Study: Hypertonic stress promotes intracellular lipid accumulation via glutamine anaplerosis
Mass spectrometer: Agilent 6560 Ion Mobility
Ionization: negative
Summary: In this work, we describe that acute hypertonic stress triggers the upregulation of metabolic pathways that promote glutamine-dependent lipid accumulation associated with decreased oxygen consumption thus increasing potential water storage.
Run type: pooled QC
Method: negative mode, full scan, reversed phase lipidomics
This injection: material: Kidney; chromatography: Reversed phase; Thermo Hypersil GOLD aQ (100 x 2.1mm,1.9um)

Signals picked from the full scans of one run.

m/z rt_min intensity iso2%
305.0061 10.46 1.1e4 -
665.0358 10.46 1.0e4 -
218.9881 10.46 9.9e3 -
757.0434 10.46 9.5e3 -
271.0056 10.46 9.3e3 -
219.0044 10.46 9.2e3 -
260.9962 10.46 8.5e3 -
276.9963 10.48 1.4e4 -
274.9984 10.48 1.2e4 -
425.0133 10.48 1.0e4 -
798.5278 10.48 9.5e3 -
267.0015 10.48 9.0e3 -
720.4814 10.49 2.3e4 -
451.0165 10.49 1.2e4 -
214.9950 10.49 8.8e3 -
351.0078 10.51 1.6e4 -
361.0097 10.51 1.1e4 -
805.4882 10.51 1.0e4 -
294.9966 10.51 1.0e4 -
304.9972 10.51 1.0e4 -
762.5094 10.51 8.5e3 -
363.3270 10.53 1.3e4 -
321.0082 10.53 1.1e4 -
245.0025 10.54 1.1e4 -
419.0150 10.54 1.1e4 -
273.0152 10.54 1.1e4 -
327.0065 10.56 9.0e3 -
252.9909 10.58 9.3e3 -
413.0131 10.59 1.3e4 -
315.0075 10.59 1.0e4 -
194.9895 10.61 1.7e4 -
307.0037 10.61 1.4e4 -
678.4708 10.61 1.1e4 -
262.9933 10.63 1.0e4 -
666.5100 10.63 9.4e3 -
263.0102 10.63 9.4e3 -
449.0164 10.64 1.2e4 -
453.0154 10.64 1.1e4 -
738.5074 10.64 8.0e3 -
405.0150 10.66 1.5e4 -
734.4820 10.66 1.3e4 -
254.9958 10.66 1.0e4 -
303.0030 10.68 1.0e4 -
564.4033 10.69 2.4e4 -
680.4137 10.69 8.7e3 -
233.0039 10.69 7.9e3 -
650.4030 10.71 1.5e4 -
845.5884 10.71 1.2e4 -
917.5391 10.71 8.2e3 -
856.5064 10.73 1.6e4 -
224.9988 10.73 1.1e4 -
271.0025 10.73 9.8e3 -
266.9975 10.73 8.3e3 -
385.0111 10.74 1.2e4 -
321.0067 10.74 1.1e4 -
337.0077 10.74 1.1e4 -
835.0505 10.74 8.3e3 -
327.0034 10.76 9.7e3 -
764.5231 10.76 8.9e3 -
309.0006 10.78 1.7e4 -
359.0038 10.78 1.3e4 -
242.9912 10.78 1.2e4 -
471.0170 10.78 1.2e4 -
531.0215 10.78 1.1e4 -
295.0023 10.78 1.1e4 -
353.0062 10.78 1.0e4 -
292.9985 10.78 9.1e3 -
625.0326 10.79 1.1e4 -
787.0455 10.79 9.2e3 -
216.9911 10.79 8.6e3 -
547.0245 10.81 1.3e4 -
411.0137 10.81 1.1e4 -
347.0075 10.81 1.0e4 -
557.0278 10.81 9.6e3 -
311.0064 10.81 9.4e3 -
251.0035 10.81 9.1e3 -
883.5241 10.81 9.0e3 -
727.0390 10.81 9.0e3 -
867.0528 10.81 8.4e3 -
373.0106 10.83 1.7e4 -
289.0076 10.83 1.3e4 -
389.0095 10.83 1.3e4 -
367.0094 10.83 1.1e4 -
162.9828 10.83 1.1e4 -
387.0131 10.83 1.1e4 -
543.0264 10.83 1.1e4 -
443.0158 10.83 1.1e4 -
525.0243 10.83 1.0e4 -
409.0109 10.83 1.0e4 -
571.0283 10.83 9.5e3 -
220.9850 10.83 9.2e3 -
299.0017 10.84 1.2e4 -
284.9995 10.84 1.2e4 -
675.0366 10.84 1.2e4 -
491.0176 10.84 9.8e3 -
186.9996 10.84 9.2e3 -
369.0343 10.84 8.6e3 -
355.0134 10.86 1.5e4 -
437.0177 10.86 1.4e4 -
469.0198 10.86 1.2e4 -
